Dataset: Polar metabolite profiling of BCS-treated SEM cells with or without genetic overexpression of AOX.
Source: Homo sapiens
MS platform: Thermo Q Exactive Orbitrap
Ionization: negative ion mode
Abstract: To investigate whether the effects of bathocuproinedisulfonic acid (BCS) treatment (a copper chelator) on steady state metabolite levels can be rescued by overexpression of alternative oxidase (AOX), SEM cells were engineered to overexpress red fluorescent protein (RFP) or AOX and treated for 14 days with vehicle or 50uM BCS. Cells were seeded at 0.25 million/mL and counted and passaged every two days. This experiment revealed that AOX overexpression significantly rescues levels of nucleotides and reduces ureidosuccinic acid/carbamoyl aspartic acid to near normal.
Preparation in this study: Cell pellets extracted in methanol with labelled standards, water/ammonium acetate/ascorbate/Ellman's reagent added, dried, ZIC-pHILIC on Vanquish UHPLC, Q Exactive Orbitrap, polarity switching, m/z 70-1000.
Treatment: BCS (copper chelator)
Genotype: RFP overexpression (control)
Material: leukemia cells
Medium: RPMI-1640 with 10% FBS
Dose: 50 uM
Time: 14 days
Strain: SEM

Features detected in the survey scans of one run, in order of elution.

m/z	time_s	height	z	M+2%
138.986	744	2.8e5	-	-
139.994	744	2.3e5	-	-
156.001	744	2.2e5	-	-
167.989	744	2.0e5	-	-
156.996	744	2.0e5	-	-
154.994	744	1.7e5	-	-
604.070	744	1.7e5	-	-
639.941	744	1.1e5	1	14
96.004	744	1.1e5	-	-
396.001	744	9.0e4	-	-
434.935	744	8.3e4	-	-
237.966	744	8.2e4	-	-
220.147	744	7.5e4	-	-
540.854	744	6.9e4	-	-
141.092	744	6.4e4	-	-
200.986	746	9.4e5	-	-
198.062	746	8.7e5	-	-
110.991	746	8.2e5	-	-
125.002	746	4.3e5	-	-
154.003	746	3.7e5	-	-
108.992	746	3.0e5	-	-
107.991	746	2.9e5	-	-
247.009	746	2.8e5	-	-
154.047	746	1.8e5	-	-
125.007	746	1.5e5	-	-
460.900	746	1.4e5	-	-
109.007	746	1.2e5	-	-
360.971	746	1.2e5	-	-
123.986	746	9.8e4	-	-
288.917	746	9.0e4	-	-
317.946	746	8.6e4	-	-
275.964	746	8.6e4	-	-
93.019	746	8.5e4	-	-
605.073	746	6.9e4	-	-
212.002	747	6.5e5	-	-
226.018	747	5.6e5	-	-
107.999	747	4.1e5	-	-
154.002	747	3.6e5	-	-
153.990	747	3.5e5	-	-
458.902	747	2.8e5	-	-
74.991	747	2.5e5	-	-
136.040	747	2.4e5	-	-
200.994	747	2.0e5	-	-
98.490	747	1.5e5	-	-
408.046	747	1.3e5	-	-
251.470	747	1.3e5	-	-
205.160	747	1.3e5	-	-
538.854	747	1.0e5	-	-
150.002	747	9.2e4	-	-
268.991	747	6.4e4	-	-
387.961	747	6.4e4	-	-
236.997	748	6.6e4	-	-
198.058	749	6.1e5	-	-
481.977	749	2.8e5	-	-
139.023	749	1.1e5	-	-
197.959	749	1.1e5	-	-
111.020	749	9.0e4	-	-
297.083	749	8.6e4	-	-
337.042	749	7.9e4	-	-
410.047	750	1.1e5	-	-
368.999	750	1.1e5	-	-
137.036	750	9.1e4	-	-
259.961	750	9.1e4	-	-
198.013	750	9.0e4	-	-
359.026	750	8.9e4	-	-
159.066	750	8.4e4	-	-
86.025	750	7.7e4	-	-
227.021	750	7.2e4	-	-
409.043	752	4.7e5	-	-
381.048	752	2.7e5	-	-
286.919	752	2.0e5	-	-
349.041	752	1.8e5	-	-
357.027	752	9.0e4	-	-
306.083	752	8.5e4	-	-
185.118	752	8.3e4	-	-
380.052	752	8.1e4	-	-
503.946	752	7.4e4	-	-
154.966	752	6.6e4	-	-
80.965	753	5.3e5	-	-
130.023	753	1.7e5	-	-
276.983	753	1.3e5	-	-
287.052	753	1.1e5	-	-
93.001	753	1.0e5	-	-
93.019	753	9.7e4	-	-
286.068	755	1.1e6	1	-
87.009	755	3.3e5	-	-
354.960	755	1.3e5	1	-
609.168	755	1.2e5	1	-
144.111	755	9.0e4	-	-
402.046	755	8.7e4	1	-
146.046	755	8.7e4	-	-
161.046	755	8.4e4	-	-
243.062	755	7.0e4	-	-
478.095	755	6.8e4	1	-
233.030	755	6.2e4	-	-
326.061	756	3.9e5	1	-
631.149	756	9.0e4	1	-
85.029	756	6.2e5	-	-
112.988	756	2.1e5	-	-
112.012	756	7.3e4	-	-
163.025	756	7.3e4	-	-
116.983	758	4.7e5	-	-
319.031	758	3.1e5	1	-
339.057	758	9.5e4	-	-
348.043	758	7.2e4	-	-
351.057	759	9.4e4	-	-
461.057	759	9.6e4	-	-
166.015	759	7.9e4	-	-
133.014	759	6.3e4	-	-
184.961	761	6.4e4	-	-
388.945	763	1.7e5	-	-
178.992	763	7.1e4	-	-
199.098	763	6.4e4	-	-
503.981	765	1.5e5	-	-
516.965	765	1.1e5	1	13
96.977	766	9.2e4	-	-
422.088	766	7.1e4	1	-
126.028	770	6.4e4	-	-
161.036	770	6.2e4	-	-
112.988	772	2.3e5	-	-
218.019	772	8.4e4	-	-
125.024	773	8.8e5	-	-
217.018	773	4.4e5	-	-
169.014	773	1.8e5	-	-
76.970	775	2.4e5	-	-
97.029	775	1.9e5	-	-
142.027	775	1.0e5	-	-
356.026	775	7.2e4	-	-
219.986	775	6.8e4	-	-
427.054	776	1.2e5	-	-
337.041	776	9.8e4	-	-
173.028	776	9.7e4	-	-
312.036	778	7.4e4	-	-
392.047	778	6.1e5	1	4
421.872	783	3.8e5	1	43
419.871	783	2.9e5	-	-
156.895	783	2.1e5	-	-
417.871	783	1.5e5	-	-
145.051	783	1.3e5	-	-
501.851	783	1.1e5	-	-
524.982	784	6.9e4	-	-
162.893	784	3.6e5	-	-
160.893	784	2.5e5	-	-
418.872	784	2.3e5	-	-
158.893	784	1.4e5	-	-
152.035	784	6.7e4	-	-
546.952	784	6.6e4	-	-
415.873	785	2.1e5	-	-
493.850	785	1.4e5	1	-
238.870	786	6.0e5	-	-
128.035	786	3.6e5	-	-
239.871	786	3.3e5	-	-
242.873	786	3.2e5	-	-
499.849	786	2.4e5	1	-
420.873	786	1.7e5	-	-
496.849	786	1.6e5	-	-
164.895	786	1.5e5	-	-
498.849	786	1.1e5	-	-
543.951	787	1.7e5	1	-
240.871	787	8.4e5	-	-
237.871	787	5.7e5	-	-
521.983	787	3.0e5	1	3
159.894	787	2.3e5	-	-
161.894	787	1.4e5	-	-
579.028	787	1.2e5	-	-
141.092	787	6.5e4	-	-
349.041	789	3.2e5	-	-
497.848	789	1.6e5	-	-
495.848	789	1.0e5	-	-
234.872	789	5.3e5	-	-
236.870	789	3.1e5	-	-
229.959	789	1.6e5	-	-
189.004	790	1.4e6	1	-
318.848	790	1.0e5	-	-
316.848	790	8.1e4	-	-
112.988	792	2.0e5	-	-
315.849	793	6.9e4	-	-
121.029	793	6.3e5	-	-
347.026	793	4.5e5	1	-
157.051	793	7.2e4	-	-
208.976	793	6.4e4	-	-
187.966	795	8.7e4	-	-
112.988	797	2.3e5	-	-
121.029	801	6.3e5	-	-
105.019	803	3.6e5	-	-
215.997	803	8.0e4	-	-
115.076	804	7.0e5	-	-
112.988	804	2.2e5	-	-
136.965	806	8.7e4	-	-
127.004	811	5.8e5	-	-
121.029	814	6.1e5	-	-
231.948	815	6.2e4	-	-
112.988	817	2.1e5	-	-
80.965	821	4.1e5	-	-
153.112	821	1.4e5	-	-
537.977	823	6.3e4	-	-
302.052	828	1.0e6	1	2
342.045	828	2.8e5	1	-
364.027	828	8.2e4	-	-
289.020	828	7.4e4	-	-
240.051	829	1.3e5	1	-
185.987	831	9.3e4	-	-
516.967	834	6.9e4	-	-
112.988	835	2.2e5	-	-
112.988	849	1.7e5	-	-
235.079	849	7.6e4	-	-
121.029	851	5.9e5	-	-
347.026	851	5.9e5	1	3
80.965	851	4.1e5	-	-
229.976	851	2.1e5	-	-
174.108	851	1.3e5	-	-
237.124	851	1.3e5	-	-
369.199	851	8.4e4	-	-
195.086	852	2.1e5	-	-
379.207	854	8.1e4	-	-
131.083	854	3.8e5	1	-
138.093	854	1.6e5	-	-
178.060	854	8.5e4	-	-
183.113	856	1.1e6	-	-
205.095	856	1.2e5	-	-
556.974	857	9.2e4	-	-
537.978	862	7.3e4	-	-
442.932	864	1.3e5	-	-
198.954	865	7.8e4	-	-
116.928	866	3.6e5	-	-
121.029	869	6.0e5	-	-
112.988	869	2.2e5	-	-
194.906	871	5.1e5	-	-
272.883	871	1.6e5	-	-
195.906	871	9.8e4	-	-
371.462	874	1.0e5	1	-
360.477	874	6.4e4	2	-
254.982	876	2.9e5	1	-
721.965	876	6.5e4	-	-
110.025	877	3.3e5	-	-
112.988	877	1.6e5	-	-
213.999	882	3.7e5	-	-
519.049	885	7.2e4	1	-
112.988	887	1.6e5	-	-
170.009	888	8.4e4	-	-
121.029	894	5.8e5	-	-
121.029	902	5.8e5	-	-
112.988	902	1.6e5	-	-
254.981	904	9.5e4	-	-
258.921	907	1.1e5	-	-
381.970	907	7.2e4	-	-
110.025	908	3.2e5	1	-
121.029	913	5.9e5	-	-
238.892	915	1.1e5	-	-
426.955	916	2.4e5	-	-
90.971	916	8.3e4	-	-
378.988	918	2.9e5	-	-
115.076	919	6.6e5	-	-
366.970	919	1.2e5	-	-
322.980	920	1.1e5	-	-
121.029	921	5.8e5	-	-
432.942	921	2.1e5	-	-
166.054	921	1.9e5	-	-
168.984	921	1.7e5	-	-
167.976	921	1.5e5	1	-
212.973	921	1.3e5	-	-
397.965	921	7.8e4	-	-
410.931	922	1.2e5	-	-
454.924	922	8.0e4	-	-
410.915	923	1.1e5	-	-
110.025	924	3.2e5	-	-
410.937	924	1.1e5	-	-
127.076	924	7.4e4	-	-
129.019	927	6.9e5	-	-
115.076	928	6.7e5	-	-
213.982	928	4.1e5	-	-
213.186	928	7.7e4	-	-
105.019	930	3.3e5	-	-
444.947	932	7.9e4	-	-
112.988	935	1.7e5	-	-
141.002	938	2.7e5	-	-
184.991	938	8.8e4	-	-
121.029	942	5.9e5	-	-
129.019	944	7.9e5	-	-
110.025	944	3.5e5	-	-
135.945	944	1.0e5	-	-
406.903	946	1.2e5	-	-
121.029	949	5.5e5	-	-
80.965	950	3.9e5	-	-
156.943	950	6.3e4	-	-
389.475	955	9.0e4	-	-
112.988	955	1.3e5	-	-
779.963	955	7.9e4	1	-
112.988	961	1.8e5	-	-
121.029	963	5.9e5	-	-
93.019	964	6.6e4	-	-
363.977	965	3.6e5	-	-
116.035	967	7.5e4	-	-
87.045	970	2.7e5	-	-
112.988	972	1.5e5	-	-
173.958	972	6.3e4	-	-
172.958	977	5.6e5	-	-
80.965	980	3.9e5	-	-
112.988	980	1.2e5	-	-
381.988	983	6.2e4	-	-
334.003	989	2.8e5	-	-
154.947	991	2.0e5	-	-
328.925	994	1.7e5	1	-
112.988	994	1.3e5	-	-
110.025	995	3.4e5	-	-
425.971	1003	1.3e5	-	-
99.009	1005	3.6e5	-	-
87.045	1005	2.7e5	-	-
401.960	1006	1.5e5	-	-
121.029	1008	5.7e5	-	-
110.025	1008	3.5e5	-	-
112.988	1009	1.5e5	-	-
232.925	1011	1.1e5	-	-
109.041	1014	7.6e4	-	-
110.025	1022	3.4e5	-	-
250.948	1022	1.3e5	-	-
121.029	1028	5.3e5	-	-
314.886	1034	7.3e4	-	-
112.988	1037	1.2e5	-	-
172.970	1041	9.0e4	-	-
80.965	1042	3.7e5	-	-
110.025	1042	3.7e5	-	-
396.960	1050	2.5e5	-	-
350.975	1050	1.4e5	1	11
303.974	1050	8.5e4	-	-
99.009	1052	3.9e5	-	-
100.040	1052	6.9e4	-	-
395.968	1053	5.3e5	-	-
254.919	1055	7.7e4	-	-
259.984	1057	7.9e4	-	-
204.913	1058	6.8e4	-	-
94.993	1059	2.4e5	-	-
154.960	1059	6.9e4	-	-
244.906	1062	6.9e4	-	-
306.985	1066	3.4e5	-	-
364.991	1066	6.8e4	-	-
229.976	1067	6.6e4	-	-
134.046	1067	6.9e4	-	-
110.025	1069	4.0e5	-	-
99.009	1069	3.2e5	-	-
416.946	1069	8.9e4	1	-
93.019	1069	7.7e4	-	-
121.029	1070	6.2e5	-	-
80.965	1070	4.0e5	-	-
438.929	1070	1.9e5	1	-
134.985	1070	8.0e4	-	-
260.952	1071	1.1e5	-	-
227.966	1072	1.5e5	-	-
280.948	1072	6.8e4	-	-
112.988	1073	1.4e5	-	-
122.963	1073	1.2e5	-	-
250.144	1073	7.2e4	-	-
122.963	1075	1.1e5	-	-
228.837	1075	1.0e5	-	-
200.957	1075	1.0e5	-	-
123.003	1075	8.6e4	-	-
412.886	1075	7.3e4	-	-
246.930	1075	6.6e4	-	-
162.953	1076	2.9e5	-	-
294.920	1076	1.8e5	-	-
372.894	1076	1.6e5	-	-
228.916	1076	1.3e5	-	-
139.001	1076	8.9e4	-	-
449.861	1076	8.1e4	-	-
350.870	1076	6.3e4	-	-
79.864	1078	1.5e5	-	-
163.015	1078	1.5e5	-	-
127.003	1078	1.5e5	-	-
120.972	1078	1.0e5	-	-
478.857	1078	9.0e4	-	-
390.923	1078	7.2e4	-	-
180.926	1079	7.4e5	-	-
352.862	1079	5.7e5	-	-
182.923	1079	3.0e5	-	-
270.929	1079	2.5e5	-	-
288.887	1079	2.5e5	-	-
498.819	1079	2.1e5	-	-
102.990	1079	1.5e5	-	-
138.999	1079	1.5e5	-	-
271.945	1079	1.3e5	-	-
76.199	1079	1.1e5	-	-
365.993	1079	1.1e5	-	-
401.080	1079	8.3e4	-	-
72.534	1079	7.5e4	-	-
456.894	1079	7.1e4	-	-
286.890	1080	7.0e5	-	-
401.370	1080	1.3e6	-	-
162.953	1080	4.1e5	-	-
124.001	1080	3.2e5	-	-
150.962	1080	2.9e5	-	-
182.989	1080	2.9e5	-	-
458.826	1080	2.9e5	-	-
140.934	1080	2.1e5	-	-
220.919	1080	2.0e5	-	-
454.351	1080	2.0e5	-	-
726.779	1080	1.9e5	-	-
979.346	1080	1.7e5	-	-
74.991	1080	1.6e5	-	-
257.922	1080	1.5e5	-	-
352.945	1080	1.1e5	-	-
